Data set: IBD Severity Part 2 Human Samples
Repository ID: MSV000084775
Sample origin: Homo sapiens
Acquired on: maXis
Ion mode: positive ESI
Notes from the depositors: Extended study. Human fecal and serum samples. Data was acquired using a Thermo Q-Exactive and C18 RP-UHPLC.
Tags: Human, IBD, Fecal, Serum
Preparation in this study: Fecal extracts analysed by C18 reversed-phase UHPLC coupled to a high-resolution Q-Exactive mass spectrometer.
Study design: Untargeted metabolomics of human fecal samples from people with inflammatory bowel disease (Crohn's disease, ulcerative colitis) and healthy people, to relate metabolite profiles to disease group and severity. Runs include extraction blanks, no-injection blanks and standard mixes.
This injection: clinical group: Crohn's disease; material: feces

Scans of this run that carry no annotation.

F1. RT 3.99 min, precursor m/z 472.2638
469.206	13
439.236	15
437.236	61
393.209	40
360.176	10
349.182	30
346.118	13
327.206	9
326.098	9
325.118	9
305.156	13
287.148	23
261.128	12
243.124	9
195.108	10
177.113	26
173.078	16
155.068	9
133.087	70
124.075	9
120.079	11
111.077	9
89.059	100
87.044	10

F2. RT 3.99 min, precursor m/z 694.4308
692.389	5
688.890	8
688.387	10
657.364	7
569.309	10
525.292	10
481.262	14
463.256	10
459.286	8
437.237	13
419.226	10
415.250	10
393.216	12
376.204	6
375.202	9
349.181	12
331.172	14
287.149	7
283.177	16
269.139	6
261.131	9
222.144	5
221.138	12
217.104	12
201.112	5
199.097	17
195.125	16
177.113	34
175.098	8
155.070	10
133.087	100
131.070	7
113.059	8
99.048	5
89.060	46
87.043	8

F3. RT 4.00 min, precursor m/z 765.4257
765.417	100
763.902	3
763.412	9
762.915	13
762.409	20
755.957	1
755.422	4
754.927	5
754.427	7
745.329	1
721.390	2
657.370	1
644.015	2
613.334	2
569.315	2
525.284	4
481.265	4
463.263	1
437.235	5
394.219	2
393.209	4
349.186	6
331.176	5
305.153	3
303.166	2
287.144	1
265.164	1
261.134	5
221.139	2
217.103	1
199.101	2
178.115	2
177.112	9
133.087	12
89.060	7
87.044	2

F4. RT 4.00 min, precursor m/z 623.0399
623.031	100
558.015	20
541.014	7
540.005	70
477.989	23
475.994	11
457.978	4
455.984	8
415.974	8
413.976	10
393.971	15
351.959	4
349.186	4
343.163	4
331.956	5
289.945	4
133.084	4

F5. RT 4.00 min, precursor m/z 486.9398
485.261	34
484.239	24
482.265	26
481.260	100
437.236	79
419.232	18
401.118	17
393.209	60
361.149	19
360.162	20
359.160	74
349.175	21
305.155	24
283.180	21
261.128	54
221.138	21
177.113	33
133.086	89
131.072	21
111.046	16
89.060	38
87.044	21

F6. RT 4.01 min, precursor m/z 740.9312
733.920	10
733.417	12
732.917	22
732.410	39
729.938	6
613.342	7
569.311	7
547.299	5
525.291	8
507.285	8
481.264	9
463.255	5
459.283	8
437.234	8
419.223	7
415.259	6
393.211	13
375.200	9
371.228	8
349.185	17
327.201	13
305.154	9
287.151	5
283.176	16
265.163	7
261.131	14
239.150	10
221.137	16
177.113	54
175.095	6
155.074	5
133.086	100
131.071	7
113.060	6
89.060	35
87.043	8

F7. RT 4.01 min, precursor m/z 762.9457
761.294	8
760.970	7
760.436	7
754.922	16
754.428	17
752.457	11
622.028	7
613.334	14
595.335	9
569.316	15
525.290	21
481.266	17
463.255	7
438.234	10
437.239	33
419.234	18
394.227	10
393.210	17
375.204	15
371.226	14
357.192	8
349.182	24
331.170	12
327.203	7
305.160	28
303.170	13
261.130	19
243.120	10
221.136	9
177.110	23
175.098	9
155.071	16
134.091	10
133.087	100
89.059	22
87.045	7

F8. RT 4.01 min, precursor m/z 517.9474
517.941	100
516.268	29
516.216	3
515.939	37
515.333	3
487.234	3
483.246	3
482.274	4
481.260	15
479.237	4
440.322	3
438.241	3
437.238	9
435.221	4
393.213	3
350.184	3
349.182	9
343.188	3
305.159	8
180.102	6
177.111	6
173.080	3
138.093	3
133.086	9
116.071	3
89.060	6

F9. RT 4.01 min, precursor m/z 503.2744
501.596	89
501.260	100
492.254	6
482.263	6
481.261	13
463.254	5
438.244	7
437.237	28
435.219	6
393.213	23
349.184	17
305.157	8
261.133	7
243.129	5
217.107	13
180.103	7
177.112	16
133.086	29
95.050	5
89.060	37

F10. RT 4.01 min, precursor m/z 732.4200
732.415	26
730.377	6
729.942	7
729.878	8
729.372	12
613.343	8
569.322	13
526.292	8
525.285	15
481.261	22
463.255	8
437.235	21
419.227	10
393.208	18
375.199	8
371.228	6
349.185	24
318.167	6
309.190	6
305.159	14
289.167	6
287.149	13
283.181	10
265.161	7
261.130	16
243.123	9
239.147	6
221.137	7
177.112	49
173.079	6
155.070	12
137.058	9
134.089	19
133.086	100
111.042	8
89.060	63

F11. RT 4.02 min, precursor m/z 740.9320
733.414	14
732.912	27
732.413	43
729.932	10
613.342	10
569.313	9
526.298	8
525.289	23
481.266	12
437.237	21
419.231	6
415.255	7
393.209	20
375.199	14
371.227	14
349.185	14
331.178	9
327.205	9
305.156	18
287.150	8
283.176	13
265.163	8
261.131	19
243.124	10
239.151	8
221.141	13
219.121	7
199.097	8
178.116	6
177.112	57
175.098	10
155.071	9
133.086	100
131.070	7
89.060	61
87.043	8

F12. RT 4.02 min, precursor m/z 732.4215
732.413	10
729.375	7
613.366	6
526.290	5
525.291	14
482.266	6
481.264	12
437.239	16
419.221	10
415.256	5
393.210	24
375.201	13
371.230	8
349.183	26
331.173	21
327.203	11
305.159	16
287.151	11
283.175	9
265.165	12
261.130	11
243.127	7
239.149	6
221.140	13
217.105	9
199.095	5
178.114	5
177.112	51
175.096	9
166.090	5
155.068	6
133.086	100
131.071	10
99.043	5
89.060	52
87.044	14

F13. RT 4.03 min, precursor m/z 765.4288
765.418	100
763.426	13
763.308	4
762.914	17
762.405	14
755.942	3
755.434	2
754.922	7
754.427	10
644.002	4
525.287	6
507.274	3
481.261	2
463.249	3
459.280	3
437.238	8
415.254	2
393.208	8
375.200	5
371.229	3
349.182	5
331.173	2
327.204	4
305.156	4
303.170	4
283.175	4
265.162	2
243.127	3
222.141	3
177.113	17
175.098	3
155.068	2
139.079	2
134.092	3
133.086	29
89.060	15

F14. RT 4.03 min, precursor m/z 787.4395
787.429	100
785.913	4
785.420	12
785.282	2
784.924	14
784.425	9
784.308	3
777.449	2
776.943	5
776.436	7
766.407	2
754.421	2
741.396	2
732.416	2
657.366	2
587.284	2
569.310	2
525.291	4
507.285	3
482.272	2
481.266	5
463.248	3
437.243	3
393.208	6
375.204	3
349.184	4
305.159	4
303.180	3
291.169	4
261.128	3
243.119	2
177.111	13
175.095	2
155.069	2
133.086	20
89.060	4

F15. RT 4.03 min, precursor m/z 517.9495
516.268	71
516.174	8
515.934	100
515.612	6
508.599	7
492.257	8
481.267	25
470.240	9
438.237	8
437.235	21
419.226	6
394.211	9
393.208	22
371.170	8
350.191	7
349.187	20
305.158	21
303.173	13
283.177	7
261.131	18
217.104	14
180.100	8
177.112	22
173.078	11
144.075	8
133.085	36
89.059	31

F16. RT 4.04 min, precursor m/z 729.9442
729.936	6
614.346	6
569.321	7
551.304	6
526.298	7
525.286	21
481.257	16
463.258	12
437.235	19
415.255	7
393.210	16
375.196	8
371.226	8
349.185	14
331.180	9
306.154	6
305.156	15
303.170	8
287.147	18
283.179	9
261.131	17
243.122	11
221.140	13
219.119	6
217.104	6
181.090	8
177.112	28
175.097	13
166.090	7
134.089	8
133.086	100
131.070	7
111.042	7
89.060	46
87.044	22
73.063	6

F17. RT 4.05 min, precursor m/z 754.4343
752.388	10
751.949	7
751.897	9
751.391	14
751.288	6
570.313	7
569.312	20
526.297	8
525.289	18
507.273	11
481.265	16
437.238	14
419.230	9
415.253	7
415.233	6
393.213	8
349.186	25
331.175	17
327.199	10
305.158	20
287.154	9
283.172	10
269.145	8
265.162	9
261.129	15
243.124	10
221.138	10
219.125	7
195.123	9
177.113	56
175.096	11
173.080	9
134.090	8
133.086	100
111.045	7
89.061	54

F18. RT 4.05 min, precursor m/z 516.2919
492.252	22
482.264	20
481.259	62
463.255	13
459.222	15
437.236	76
393.209	49
349.186	47
305.156	32
261.133	37
221.109	26
180.100	17
177.112	23
173.080	19
166.088	17
133.086	77
95.052	13
89.060	100
87.045	17

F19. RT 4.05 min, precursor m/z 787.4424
785.435	24
785.356	14
785.312	11
784.932	60
784.420	57
777.429	10
776.940	9
776.435	49
613.332	10
551.317	15
525.287	19
507.276	11
437.237	19
419.222	23
415.248	16
393.204	12
389.176	9
371.221	17
349.184	27
309.195	13
305.163	12
287.146	11
283.176	14
266.169	10
265.165	12
261.130	15
239.153	22
222.141	10
221.138	15
219.122	10
178.113	16
177.111	48
155.070	15
133.086	100
131.072	11
89.061	46

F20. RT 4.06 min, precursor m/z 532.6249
530.946	59
530.606	100
530.254	11
525.281	20
523.265	14
521.261	17
516.263	12
515.932	20
485.170	12
481.265	49
479.248	14
459.216	12
456.198	14
438.237	11
437.234	38
393.208	16
369.162	11
349.179	21
305.154	31
261.131	23
243.121	16
221.135	11
177.114	29
166.089	17
144.077	12
133.084	62
89.059	46
86.096	15

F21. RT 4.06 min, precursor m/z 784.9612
782.987	6
782.270	10
781.322	7
777.447	14
776.951	12
776.441	20
701.392	7
622.029	6
613.334	8
591.327	6
507.272	16
482.266	6
472.258	6
463.252	15
437.239	23
415.254	9
386.128	6
371.216	9
351.192	6
349.190	8
327.202	17
305.153	10
303.171	6
287.164	8
283.174	15
265.170	7
261.133	18
221.137	12
196.131	8
178.117	6
177.113	50
175.094	6
133.086	100
126.058	7
89.060	37
67.017	6

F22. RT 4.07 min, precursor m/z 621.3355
590.305	6
589.301	22
558.016	21
541.008	8
540.005	73
498.251	4
497.251	13
496.245	15
477.990	32
476.993	4
475.994	15
467.233	3
466.230	19
465.224	41
464.218	40
457.980	4
455.988	12
447.216	4
421.234	8
416.961	3
415.974	10
413.977	10
406.213	5
395.968	4
393.971	12
392.198	3
375.184	3
374.178	21
373.177	100
357.146	6
353.951	4
348.208	6
343.163	4
331.955	7
299.138	4
89.060	4

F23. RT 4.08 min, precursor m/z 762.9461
759.290	8
755.423	14
754.926	19
754.423	19
613.342	15
569.312	13
525.287	14
507.279	13
481.266	13
463.253	16
437.239	10
419.230	10
415.264	11
375.198	14
371.223	12
349.189	9
331.172	12
327.197	13
309.190	15
305.157	13
287.149	13
283.175	8
265.168	8
261.137	9
243.122	8
239.151	10
221.140	28
177.113	58
175.097	16
166.089	10
137.063	10
134.089	13
133.086	100
131.068	14
89.059	36
87.044	10

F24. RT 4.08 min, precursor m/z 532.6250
530.946	98
530.609	100
530.246	9
526.292	13
525.289	28
515.940	8
514.763	7
482.267	18
481.258	39
470.249	8
437.233	29
393.207	25
349.177	10
331.174	8
305.157	23
261.133	13
239.151	7
217.106	8
199.097	8
177.113	17
166.088	10
137.061	7
133.086	51
113.063	7
89.059	35

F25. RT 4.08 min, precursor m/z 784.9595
782.974	9
777.438	22
776.946	20
776.437	38
774.470	8
657.368	8
613.342	12
591.313	15
569.321	11
525.289	17
481.272	8
437.235	17
419.229	8
415.255	10
393.208	22
375.197	9
371.234	9
349.180	24
331.179	10
305.162	11
303.172	11
291.173	14
287.151	11
283.180	8
261.128	13
243.123	11
221.137	8
219.122	7
199.095	8
178.114	7
177.114	58
175.096	9
133.086	100
131.074	7
89.060	50
87.044	8

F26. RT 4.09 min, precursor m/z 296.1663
286.162	3
285.160	45
284.149	5
283.144	12
282.138	5
271.144	8
271.112	2
270.136	5
269.129	5
239.154	4
226.145	3
225.142	7
212.129	6
211.124	13
210.116	2
180.103	10
166.085	2
165.075	5
164.070	23
136.075	8
132.078	3
126.088	7
125.083	38
124.076	100
111.064	3
110.060	34
106.067	6
96.082	14
81.069	3
79.054	3

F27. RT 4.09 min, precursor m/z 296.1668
286.164	5
285.161	36
284.147	7
283.142	8
282.134	2
279.158	2
271.146	8
270.136	3
269.128	4
265.131	4
239.153	4
226.138	3
225.139	6
212.129	6
211.123	7
180.103	3
165.074	4
164.071	20
148.076	2
136.076	5
126.088	5
125.083	38
124.076	100
120.081	4
110.059	17
106.068	3
96.081	10
81.056	3
79.055	3

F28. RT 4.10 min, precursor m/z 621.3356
591.316	3
590.309	10
589.301	22
558.018	17
541.006	6
540.006	49
498.257	4
497.252	10
496.245	14
477.989	20
475.991	7
467.235	4
466.232	24
465.225	60
464.218	45
457.983	3
455.989	11
447.218	3
422.241	4
421.233	8
415.971	6
413.980	4
406.213	5
393.970	6
392.198	4
375.180	3
374.178	21
373.176	100
372.167	4
357.143	5
351.960	2
349.215	3
348.208	8
343.166	4
331.958	3
299.140	4

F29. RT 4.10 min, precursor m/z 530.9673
529.315	9
528.264	13
526.288	8
525.291	28
483.264	15
482.264	8
481.259	42
446.171	8
438.240	10
437.238	22
393.207	27
381.115	10
375.200	8
349.184	22
343.168	9
324.142	9
305.154	14
265.128	9
261.128	11
221.138	15
217.104	14
195.120	8
180.101	9
177.112	9
173.077	10
166.087	18
151.097	11
144.078	12
133.085	100
117.091	9
89.060	81
87.044	13

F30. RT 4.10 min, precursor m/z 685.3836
685.375	96
683.704	61
683.368	50
682.342	12
629.275	23
591.312	12
569.311	14
528.021	8
525.284	29
482.255	10
481.264	46
459.285	9
438.238	10
437.232	44
419.226	9
415.247	10
393.211	50
375.208	10
372.230	9
371.227	13
350.187	12
349.182	72
327.200	9
305.157	37
283.177	13
263.148	9
261.130	44
239.149	13
221.139	21
201.116	10
195.122	11
177.112	53
175.099	10
133.086	100
89.060	50
87.043	17

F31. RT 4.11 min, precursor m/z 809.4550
809.445	100
807.951	6
807.447	14
806.945	19
806.432	12
799.954	2
799.459	8
798.949	10
798.451	11
635.329	3
629.268	3
613.326	3
591.322	4
591.274	2
569.318	2
525.298	3
507.280	2
481.263	3
437.235	3
393.209	3
382.172	2
375.202	2
349.186	6
327.200	3
305.160	2
304.173	2
303.172	3
261.121	2
228.130	2
221.139	4
217.099	2
177.111	6
133.086	20
131.072	2
89.059	7
87.044	2

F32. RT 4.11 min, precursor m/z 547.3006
545.621	100
545.287	97
526.287	7
525.288	17
482.264	11
481.263	37
438.242	11
437.237	45
394.213	10
393.213	15
385.151	8
383.155	9
351.187	7
349.182	16
287.148	12
261.132	9
221.136	8
177.110	8
157.085	12
144.074	10
133.087	33
131.070	7
89.059	21

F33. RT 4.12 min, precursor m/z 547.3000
547.293	100
545.622	23
545.289	38
530.613	3
526.295	7
525.284	9
492.262	5
481.258	8
459.285	3
448.243	4
438.237	3
437.239	11
402.221	3
394.208	6
393.211	6
384.156	4
383.150	7
349.186	7
331.170	4
305.155	3
296.154	3
265.166	3
261.128	4
243.119	3
199.095	3
180.102	3
177.112	4
166.087	3
133.086	30
107.072	6
99.043	4
89.060	22

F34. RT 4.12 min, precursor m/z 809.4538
807.458	65
806.955	61
806.849	15
806.441	43
805.336	15
802.650	18
799.457	35
798.952	34
798.463	43
657.369	25
629.257	15
613.334	27
592.320	19
591.325	27
569.312	17
525.276	20
481.263	28
463.255	27
375.201	42
371.230	16
353.215	17
349.184	14
331.763	15
327.211	15
309.188	18
303.171	45
287.150	17
272.147	19
265.166	25
243.127	22
199.102	16
177.114	73
155.069	28
133.086	100
99.045	26
89.059	77

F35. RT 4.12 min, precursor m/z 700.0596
700.050	99
698.385	53
698.284	14
698.041	27
657.266	17
652.243	24
651.245	45
644.018	13
613.335	14
569.316	31
525.294	52
481.259	66
437.238	69
426.233	12
415.253	21
394.212	15
393.206	69
371.230	19
357.190	12
350.189	13
349.186	63
305.156	71
303.174	15
287.150	17
283.174	30
269.151	11
261.131	59
239.146	31
221.140	33
219.123	15
217.105	14
177.112	39
175.098	39
133.087	100
131.070	11
89.060	58

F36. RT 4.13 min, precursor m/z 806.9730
806.962	37
805.370	10
804.372	15
798.952	20
798.448	24
795.989	18
757.791	11
745.349	12
657.361	10
592.318	14
591.314	23
569.310	14
547.329	12
526.287	10
482.245	10
481.266	23
463.251	13
437.238	16
419.230	11
415.247	14
393.203	10
327.200	15
309.195	14
306.166	11
303.172	11
265.165	13
261.132	19
239.148	16
221.134	11
180.100	11
177.111	41
155.071	15
134.092	14
133.086	100
90.064	16
89.060	31

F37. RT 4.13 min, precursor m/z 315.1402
301.158	6
291.071	5
262.106	6
257.126	5
226.116	5
224.062	6
209.070	8
200.067	10
184.091	5
134.070	6
131.058	6
127.096	9
126.090	100
125.084	94
124.076	73
110.060	42

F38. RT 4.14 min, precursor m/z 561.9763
560.292	74
559.963	65
559.322	9
559.189	13
558.801	11
526.288	11
525.300	23
514.272	11
482.266	13
481.262	46
461.309	10
437.241	40
410.889	11
393.212	34
389.142	10
350.188	16
349.189	16
331.172	17
327.200	9
324.133	11
306.161	9
305.161	24
274.174	9
262.133	11
261.130	10
221.139	12
188.106	12
180.105	9
177.114	14
144.076	11
133.087	100
131.071	13
89.060	86
87.045	13

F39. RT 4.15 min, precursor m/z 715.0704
713.379	49
713.050	20
712.713	24
712.401	8
711.376	12
667.217	8
644.017	9
613.354	11
569.313	21
525.288	31
507.278	7
481.259	36
438.242	11
437.236	48
393.210	62
375.210	10
371.232	11
349.185	44
327.206	19
305.158	26
303.171	12
283.178	12
261.134	18
239.152	11
221.139	10
219.124	8
178.116	9
177.113	84
175.101	13
144.077	9
137.061	7
134.090	10
133.087	100
89.060	45
87.045	16
73.028	7

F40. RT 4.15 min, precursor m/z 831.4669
831.457	33
829.463	5
829.328	2
828.964	9
828.445	2
828.354	2
820.495	2
624.348	2
592.323	3
591.295	2
570.313	3
569.316	2
530.179	5
529.187	12
528.180	38
463.248	4
459.290	2
419.230	5
393.212	3
375.184	2
371.229	3
349.183	3
331.175	3
304.173	18
303.171	100
301.157	3
283.184	2
239.147	2
221.139	2
180.101	7
134.088	2
133.087	14
90.065	2
89.060	4
